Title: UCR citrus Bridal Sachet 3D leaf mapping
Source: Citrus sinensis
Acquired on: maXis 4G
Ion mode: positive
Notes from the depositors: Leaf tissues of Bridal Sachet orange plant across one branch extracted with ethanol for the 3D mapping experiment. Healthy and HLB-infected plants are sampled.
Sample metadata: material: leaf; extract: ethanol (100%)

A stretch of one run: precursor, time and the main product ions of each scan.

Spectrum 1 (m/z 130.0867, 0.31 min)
strong (>30%): 84.082 112.088 130.090
medium (5-30%): 85.045
weak (<5%): 114.046

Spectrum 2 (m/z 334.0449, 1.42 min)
strong (>30%): 94.942 105.032 177.052 215.031 297.055
medium (5-30%): 123.038 123.050 124.990 147.031 156.067 176.075 210.109 248.098 250.889 279.046 280.056 292.968 315.193

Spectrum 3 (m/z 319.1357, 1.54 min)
strong (>30%): 319.138
medium (5-30%): 138.012 156.095 232.976 246.956 261.123 267.120 317.119

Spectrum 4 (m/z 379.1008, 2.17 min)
strong (>30%): 379.100
medium (5-30%): 120.081 129.073 208.097 228.075 273.077 335.114 336.102 346.248 357.096
weak (<5%): 205.018

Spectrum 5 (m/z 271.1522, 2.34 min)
strong (>30%): 271.152
medium (5-30%): 207.985 227.958 237.101 251.084 254.050 258.085
weak (<5%): 177.053 183.134 189.116 212.984 237.271 249.075

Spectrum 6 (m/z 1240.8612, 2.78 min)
strong (>30%): 303.086 633.181
medium (5-30%): 304.091 465.134 611.198 612.201 634.185 635.186 667.156 935.772
weak (<5%): 377.052 413.112 449.144 476.114 649.145 668.162 935.269 936.254

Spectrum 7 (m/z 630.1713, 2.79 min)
strong (>30%): 303.088 377.051 476.115 630.172
medium (5-30%): 129.055 130.063 153.018 158.994 177.055 245.042 304.094 325.085 331.094 359.041 419.070 449.148 494.936 503.081

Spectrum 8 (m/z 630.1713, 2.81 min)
strong (>30%): 85.028 301.073 303.086 375.041 475.109
medium (5-30%): 153.016 177.051 286.045 302.074 304.113 376.037 393.047 395.065 464.122 465.147 476.115 611.194 628.522

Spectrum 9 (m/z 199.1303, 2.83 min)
strong (>30%): 199.130
medium (5-30%): 97.101 128.947

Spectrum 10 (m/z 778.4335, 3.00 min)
strong (>30%): 778.434
medium (5-30%): 173.110 194.157 208.865 216.035 245.119 278.157 326.170 372.321 468.270 669.107 681.025 691.386 692.239 713.631 718.186 750.431 757.835

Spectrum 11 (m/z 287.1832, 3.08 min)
strong (>30%): 287.183
medium (5-30%): 98.975 125.030 145.089 157.989 175.038 199.159 222.064 231.055 234.212 235.036 235.152 243.025 244.999 247.072
weak (<5%): 202.006 214.109 263.061

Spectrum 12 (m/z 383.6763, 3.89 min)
strong (>30%): 383.678
medium (5-30%): 84.963 150.923 177.061 212.096 216.060 225.112 254.088 264.089 267.098 269.135 271.105 281.033 299.051 309.130 347.697 351.174 375.674

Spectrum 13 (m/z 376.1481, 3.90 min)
strong (>30%): 376.146
medium (5-30%): 128.055 130.062 170.060 233.073 260.177 283.131 291.113 292.053 294.052 301.100 327.149 343.139 362.653
weak (<5%): 147.042 167.011 210.947 281.921

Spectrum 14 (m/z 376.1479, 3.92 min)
strong (>30%): 376.147
medium (5-30%): 130.064 170.063 198.077 231.036 312.118
weak (<5%): 144.080 161.010 176.937 190.073 233.039 235.076 245.064 275.086 287.097 290.364 340.114 351.957

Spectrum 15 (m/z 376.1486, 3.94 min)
strong (>30%): 130.065 376.148
medium (5-30%): 115.051 145.008 169.028 237.092 253.931 260.077 272.062 283.075 286.108 288.973 297.914 301.094 323.654 338.084 362.133 369.100

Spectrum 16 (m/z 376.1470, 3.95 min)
strong (>30%): 376.149
medium (5-30%): 130.057 131.067 170.061 179.920 202.065 211.938 218.086 262.081 283.059 301.112 309.968 312.121 337.073 347.190 348.129 367.115 374.166

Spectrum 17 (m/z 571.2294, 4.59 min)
strong (>30%): 571.230
medium (5-30%): 115.056 118.067 147.030 147.056 154.033 159.114 160.115 177.125 267.010 305.164 323.172 379.992 402.904 451.973 461.069 500.836 567.862

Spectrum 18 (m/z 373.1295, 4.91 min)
strong (>30%): 343.084 373.132
medium (5-30%): 165.056 314.087 315.086 316.107 327.088 328.083 329.100 341.059 344.088 357.096 358.100
weak (<5%): 162.899 237.104 289.262 313.079 355.081

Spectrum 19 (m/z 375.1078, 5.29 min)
strong (>30%): 345.058 373.252 375.111
medium (5-30%): 169.013 193.083 197.013 215.016 292.049 299.062 299.116 316.080 326.867 327.062 329.058 330.037 341.113 345.697 360.092

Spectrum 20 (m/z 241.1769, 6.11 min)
strong (>30%): 81.032 153.089
medium (5-30%): 82.033 84.883 101.951 139.072 142.058 169.114 183.134 184.143 185.976 195.018 202.043 216.029 224.045 233.042 236.040 241.177

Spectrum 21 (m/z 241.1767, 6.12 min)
strong (>30%): 81.032 139.074 183.134
medium (5-30%): 82.037 87.978 105.035 138.092 140.072 141.084 151.977 153.090 154.097 168.106 199.852 203.932 219.052 228.155 241.178

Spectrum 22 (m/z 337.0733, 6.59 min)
strong (>30%): 84.959 203.936 209.932 230.036 235.964 246.114 248.979 271.988 283.891 286.917 317.034

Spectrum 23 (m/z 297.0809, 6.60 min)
strong (>30%): 109.069 175.023 221.997 266.999 281.029 282.045 283.038 285.024 295.093
medium (5-30%): 112.087 209.001 228.026 244.913 249.988 268.993 269.032

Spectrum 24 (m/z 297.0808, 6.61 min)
strong (>30%): 177.039 190.953 192.979 210.009 214.917 218.950 226.042 244.937 266.999 267.991 281.037 283.038 284.033 297.081
medium (5-30%): 283.010

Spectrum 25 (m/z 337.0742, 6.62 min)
strong (>30%): 337.075
medium (5-30%): 174.082 233.151
weak (<5%): 132.978 145.025 158.925 164.930 195.065 214.982 233.019 293.059 297.083 330.949 331.185 333.909

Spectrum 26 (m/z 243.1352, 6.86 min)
strong (>30%): 243.135
medium (5-30%): 93.044 138.051 157.018 159.006 167.984 180.017 180.073 194.980 201.972 206.996 217.024 228.950 230.925 232.896 236.068 238.948 240.931

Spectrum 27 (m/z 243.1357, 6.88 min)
strong (>30%): 243.135
medium (5-30%): 131.973 134.010 159.947 177.946 178.998 181.076 190.027 198.083 203.873 205.032 214.119 214.975 217.074 219.107 222.006
weak (<5%): 173.019

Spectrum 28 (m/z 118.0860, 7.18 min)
strong (>30%): 118.086
medium (5-30%): 94.945 96.514

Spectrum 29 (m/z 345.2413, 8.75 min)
strong (>30%): 169.952 171.983 214.977 217.077 222.002 246.878 258.103 303.129 319.962 333.883

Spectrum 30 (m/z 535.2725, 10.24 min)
strong (>30%): 535.273
medium (5-30%): 140.069 197.086 281.295 390.170 405.201 419.220 433.208 434.240 435.247 436.253 446.174 447.211 448.217 462.218 490.947 507.277 527.749

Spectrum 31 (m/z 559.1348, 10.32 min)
strong (>30%): 559.133
weak (<5%): 125.032 204.133 225.047 226.047 235.074 267.017 270.958 288.008 291.036 301.071 344.120 358.953 371.090 372.106 373.103 387.143 557.221

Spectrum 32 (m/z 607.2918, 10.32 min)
strong (>30%): 607.296
medium (5-30%): 80.936 415.184 432.194 434.223 446.200 447.222 460.172 460.229 461.226 489.274 490.253 506.230 531.170 533.256 535.269 536.272 563.284

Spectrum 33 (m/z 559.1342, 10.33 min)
strong (>30%): 559.133
weak (<5%): 184.891 216.013 224.069 267.000 301.049 356.081 357.068 371.097 372.099 373.098 374.105 448.136 457.902 551.339 556.136

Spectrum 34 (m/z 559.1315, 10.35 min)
strong (>30%): 559.133
weak (<5%): 161.140 215.998 223.063 224.063 225.066 226.037 302.055 328.934 355.065 373.107 374.111 416.976 448.108 467.017 510.672 510.890 515.484

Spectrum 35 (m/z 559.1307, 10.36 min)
strong (>30%): 559.132
weak (<5%): 123.034 236.055 243.111 250.946 252.966 259.097 283.045 284.083 302.153 321.242 371.103 393.312 494.408 534.670 534.953 545.587 557.313

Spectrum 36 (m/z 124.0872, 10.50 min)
strong (>30%): 124.088
medium (5-30%): 84.962 115.956

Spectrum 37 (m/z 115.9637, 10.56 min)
strong (>30%): 115.966
medium (5-30%): 102.946

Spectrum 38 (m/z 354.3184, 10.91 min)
strong (>30%): 331.299 354.316
medium (5-30%): 77.003 89.041 90.977 93.034 113.134 165.112 215.996 230.140 253.918 285.254 313.287 314.274 314.955 349.311 349.344 352.264

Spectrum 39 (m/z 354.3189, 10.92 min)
strong (>30%): 313.294 331.304 354.317
medium (5-30%): 78.001 80.948 99.065 117.076 145.100 175.076 177.056 215.995 219.902 266.826 295.233 322.257 332.309 337.118 349.315

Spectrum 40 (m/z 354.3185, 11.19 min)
strong (>30%): 331.303 354.321
medium (5-30%): 75.029 85.104 117.073 127.094 215.990 264.991 268.860 293.256 295.284 299.143 313.291 331.913 332.305 333.308 334.899 351.324

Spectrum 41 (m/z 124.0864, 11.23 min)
strong (>30%): 124.086
medium (5-30%): 115.960

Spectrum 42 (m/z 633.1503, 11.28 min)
strong (>30%): 633.150
weak (<5%): 149.041 167.053 223.064 224.067 267.003 286.006 297.082 317.092 331.061 355.072 356.070 357.055 371.098 372.103 373.099 439.728 447.117

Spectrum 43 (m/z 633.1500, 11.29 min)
strong (>30%): 633.152
weak (<5%): 225.059 254.821 285.035 300.057 300.186 356.075 371.102 372.100 373.100 431.096 447.147 463.090 465.735 566.021 590.785 630.452 631.417

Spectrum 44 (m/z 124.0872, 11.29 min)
strong (>30%): 124.086
medium (5-30%): 123.050 123.079 123.094 124.036

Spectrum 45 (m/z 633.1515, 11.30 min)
strong (>30%): 633.151
weak (<5%): 223.061 225.039 298.080 301.055 303.030 374.089 384.944 388.997 431.867 467.768 493.975 538.839 584.774 591.951 631.430

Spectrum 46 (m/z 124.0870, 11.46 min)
strong (>30%): 124.086
medium (5-30%): 115.965

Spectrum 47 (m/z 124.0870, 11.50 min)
strong (>30%): 124.086
medium (5-30%): 123.093 123.968 124.035

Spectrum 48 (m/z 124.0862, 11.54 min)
strong (>30%): 124.086
medium (5-30%): 83.064

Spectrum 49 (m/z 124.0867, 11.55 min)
strong (>30%): 124.086
medium (5-30%): 120.509

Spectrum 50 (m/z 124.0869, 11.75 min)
strong (>30%): 124.087
medium (5-30%): 84.065

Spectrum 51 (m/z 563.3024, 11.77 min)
strong (>30%): 563.299
medium (5-30%): 405.206 419.218 447.216 461.231 535.308
weak (<5%): 129.030 183.093 362.938 391.832 433.201 434.254 436.240 491.235 507.272 533.309 535.274 536.267

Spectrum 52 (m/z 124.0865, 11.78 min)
strong (>30%): 124.087
medium (5-30%): 83.061

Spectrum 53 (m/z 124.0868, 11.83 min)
strong (>30%): 124.086
medium (5-30%): 123.091 124.038
weak (<5%): 123.043 123.960

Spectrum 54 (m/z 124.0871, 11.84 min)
strong (>30%): 124.086
medium (5-30%): 116.974

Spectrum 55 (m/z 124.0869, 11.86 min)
strong (>30%): 124.087
medium (5-30%): 123.083 123.099 123.965 124.041

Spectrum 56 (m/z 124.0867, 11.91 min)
strong (>30%): 124.086
medium (5-30%): 123.968
weak (<5%): 123.094

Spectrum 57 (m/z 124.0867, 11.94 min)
strong (>30%): 124.086
medium (5-30%): 123.064 123.106 123.968 124.031
weak (<5%): 122.970 123.092

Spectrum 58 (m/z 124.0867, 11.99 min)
strong (>30%): 124.037 124.088
medium (5-30%): 123.091 123.960

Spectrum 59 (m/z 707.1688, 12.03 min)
strong (>30%): 707.172
medium (5-30%): 223.062
weak (<5%): 91.053 190.903 284.812 355.086 357.067 371.099 372.094 373.103 447.122 477.821 545.870 566.011 629.859 644.729 694.360 705.511

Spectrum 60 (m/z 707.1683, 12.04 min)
strong (>30%): 707.170
weak (<5%): 155.016 223.066 227.043 286.019 297.090 299.062 355.072 357.066 361.029 373.102 374.100 420.061 431.085 432.085 447.120 449.113 520.474

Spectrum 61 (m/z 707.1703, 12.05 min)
strong (>30%): 707.171
weak (<5%): 165.080 223.065 225.045 226.042 268.990 286.074 295.892 301.052 349.808 357.069 372.104 373.095 431.086 447.116 473.478 702.332 704.206

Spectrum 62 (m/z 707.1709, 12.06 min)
strong (>30%): 707.171
weak (<5%): 167.054 224.063 225.033 298.075 300.088 301.060 357.058 360.029 372.111 373.109 374.107 429.096 430.059 430.098 431.083 432.086 445.123

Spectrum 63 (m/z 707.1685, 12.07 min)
strong (>30%): 707.172
medium (5-30%): 300.075
weak (<5%): 87.043 195.976 223.063 224.054 227.022 244.072 250.921 267.970 268.977 297.082 319.051 358.090 431.091 447.111 465.233 691.091

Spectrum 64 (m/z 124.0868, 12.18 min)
strong (>30%): 124.087
weak (<5%): 116.973

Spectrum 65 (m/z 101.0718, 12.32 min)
strong (>30%): 101.072
medium (5-30%): 98.010

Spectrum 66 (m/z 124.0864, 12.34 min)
strong (>30%): 124.088
medium (5-30%): 123.966 124.038
weak (<5%): 123.665

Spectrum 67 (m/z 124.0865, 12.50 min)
strong (>30%): 124.087
weak (<5%): 97.949

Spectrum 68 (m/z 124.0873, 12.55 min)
strong (>30%): 124.086
weak (<5%): 107.060

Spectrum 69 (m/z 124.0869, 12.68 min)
strong (>30%): 124.086
medium (5-30%): 83.060

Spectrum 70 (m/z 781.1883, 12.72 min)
strong (>30%): 781.188
medium (5-30%): 299.062 355.070
weak (<5%): 223.065 269.982 285.005 286.010 286.999 300.055 356.081 357.057 371.096 372.103 373.094 429.084 446.126 521.139 779.503

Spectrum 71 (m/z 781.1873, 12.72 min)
strong (>30%): 781.187
weak (<5%): 167.057 223.070 225.046 285.010 286.013 297.079 299.060 355.074 356.070 357.067 371.101 372.108 373.097 430.085 445.131 446.130 447.111

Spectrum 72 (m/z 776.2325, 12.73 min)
strong (>30%): 225.043 266.999 281.048 285.006 299.058 355.068 356.064 359.023 360.023 371.101 372.108 430.088 445.123 447.113
medium (5-30%): 223.061 301.061 303.019 358.072

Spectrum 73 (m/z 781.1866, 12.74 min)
strong (>30%): 781.187
weak (<5%): 223.060 224.065 226.037 283.027 286.010 299.064 300.061 355.067 356.067 357.073 371.103 372.094 373.099 374.101 446.121 503.110 779.512

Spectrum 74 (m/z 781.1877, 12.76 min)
strong (>30%): 781.187
medium (5-30%): 191.894 203.088 218.095 225.055 231.041 267.991 282.048 284.814 286.005 288.001 297.079 301.056 344.780 355.064 356.065 373.106 516.087
